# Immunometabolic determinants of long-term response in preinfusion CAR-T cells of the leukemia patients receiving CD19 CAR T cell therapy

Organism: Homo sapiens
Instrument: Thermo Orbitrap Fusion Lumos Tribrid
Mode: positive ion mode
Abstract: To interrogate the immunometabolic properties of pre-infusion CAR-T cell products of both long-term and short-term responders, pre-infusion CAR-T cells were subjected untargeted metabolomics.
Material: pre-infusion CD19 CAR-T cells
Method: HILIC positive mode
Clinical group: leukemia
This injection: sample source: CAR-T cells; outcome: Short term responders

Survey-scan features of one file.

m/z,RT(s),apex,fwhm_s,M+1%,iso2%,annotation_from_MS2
84.0444,526,3.9e6,3,4,-,C4H6NO+
349.0544,526,2.0e6,5,12,2,
102.0549,526,1.3e6,2,5,-,
137.0457,526,1.2e6,5,5,-,C5H5N4O+
308.0913,527,6.4e6,5,11,4,
438.8425,529,1.3e6,6,5,-,
336.8943,529,1.1e6,6,5,-,
280.9642,531,4.0e6,6,-,-,
416.8606,531,2.3e6,5,-,-,
302.9464,531,1.7e6,10,5,-,
324.0593,536,3.0e6,5,10,2,
364.0654,540,7.0e6,5,10,3,
386.0472,540,1.7e6,4,10,-,
183.0530,543,2.1e6,12,3,-,
335.0951,543,1.2e6,7,12,-,
125.0233,544,2.7e6,4,6,-,C6H5O3+
131.1178,544,1.3e6,7,-,-,
381.1004,544,6.6e7,5,13,3,
359.1186,544,2.1e7,4,14,3,Lactobionic acid; C12H22O12 [M+H]+
376.1453,544,2.0e7,4,14,3,Lactobionic acid; C12H22O12 [M+NH4]+
179.0551,544,1.0e7,4,6,1,
133.0495,544,5.3e6,4,5,-,
197.0656,544,3.9e6,4,7,1,
115.0389,544,3.3e6,4,6,-,
97.0283,544,1.9e6,2,7,-,
85.0284,544,1.6e6,4,5,-,
330.1397,544,1.5e6,5,13,-,
739.2111,544,1.4e6,4,25,6,
397.0743,544,1.1e6,6,19,7,
341.1079,544,1.1e6,4,17,-,C12H21O11+
560.0788,545,4.7e6,4,19,3,C15H24N5O14P2+
500.1377,545,1.5e6,6,20,6,
97.0283,546,1.2e6,3,-,-,
175.1190,547,7.4e6,7,7,-,Arginine; C6H14N4O2 [M+H]+
133.0495,548,1.6e6,4,-,-,
608.0890,550,1.5e6,4,19,-,
142.0264,550,1.3e6,19,-,-,
74.0964,550,1.2e6,40,-,-,
447.0678,551,1.2e6,4,9,-,
324.0593,551,1.1e6,4,10,-,
246.1562,551,1.1e6,5,8,11,C9H20N5O3+
405.0096,558,2.1e6,4,9,3,C9H15N2O12P2+
184.0734,563,9.2e6,22,5,-,C5H15NO4P+
199.0012,579,2.5e6,154,-,-,
142.0349,581,2.2e6,2,-,-,
200.9967,582,1.0e6,152,-,-,
259.9571,583,1.1e6,24,13,16,
184.0456,586,2.0e6,19,11,14,
166.0517,586,1.3e6,19,-,-,
203.0066,586,1.2e6,20,12,-,
165.0509,587,1.2e7,19,3,15,
222.0013,587,2.5e6,20,12,13,
124.0243,587,2.2e6,19,4,15,
142.0349,587,3.9e6,18,3,13,
123.0553,649,1.1e6,37,-,-,C6H7N2O+
123.0553,654,1.2e6,7,-,-,
158.0125,670,1.3e6,18,-,-,
158.0125,680,1.4e6,8,-,-,
136.0617,680,6.6e6,196,5,-,Adenine; C5H5N5 [M+H]+
131.1179,680,4.3e6,56,-,-,
87.0917,680,1.1e6,45,-,-,C4H11N2+
123.0553,682,1.6e6,33,-,-,C6H7N2O+
124.0523,684,1.9e6,137,6,-,
113.1073,685,2.2e6,172,-,-,C6H13N2+
122.0964,687,1.5e6,99,-,-,C8H12N+
181.0285,688,2.6e6,43,-,-,
197.0008,689,1.0e6,47,-,-,
140.0018,689,4.3e6,41,-,-,
159.1128,689,2.8e6,55,8,-,C7H15N2O2+
155.9742,689,1.7e6,52,5,-,
173.1284,689,1.2e6,61,-,-,C8H17N2O2+
123.0553,692,1.5e6,36,-,-,C6H7N2O+
130.1590,700,1.6e6,10,-,-,
202.2165,702,4.4e6,16,10,-,C12H28NO+
130.1590,706,1.6e6,3,-,-,
130.1590,709,1.7e6,31,-,-,
122.0964,723,1.3e6,5,-,-,C8H12N+
122.0964,726,1.3e6,14,-,-,C8H12N+
98.0712,740,1.0e6,4,-,-,C4H8N3+
122.0964,748,1.3e6,15,-,-,C8H12N+
122.0964,756,1.4e6,4,-,-,C8H12N+
122.0964,762,1.6e6,9,-,-,C8H12N+
122.0964,767,1.5e6,3,-,-,C8H12N+
122.0964,773,1.7e6,4,-,-,C8H12N+
122.0964,785,2.1e6,12,-,-,C8H12N+
202.2165,785,1.7e7,2,9,-,
130.1590,785,3.1e6,2,-,-,
125.1073,785,2.1e6,2,4,-,C7H13N2+
74.0964,785,1.2e6,14,-,-,
122.0964,788,2.2e6,3,-,-,C8H12N+
122.0964,791,2.3e6,3,-,-,C8H12N+
122.0964,796,2.6e6,6,-,-,C8H12N+
136.0617,798,4.0e6,66,-,-,
122.0964,800,2.7e6,3,-,-,C8H12N+
85.0760,803,1.9e6,3,-,-,
85.0760,806,1.2e6,2,-,-,
74.0964,809,1.1e6,18,-,-,
85.0760,810,1.6e6,2,-,-,
85.0760,814,3.3e6,3,-,-,
74.0964,815,1.2e6,8,5,-,
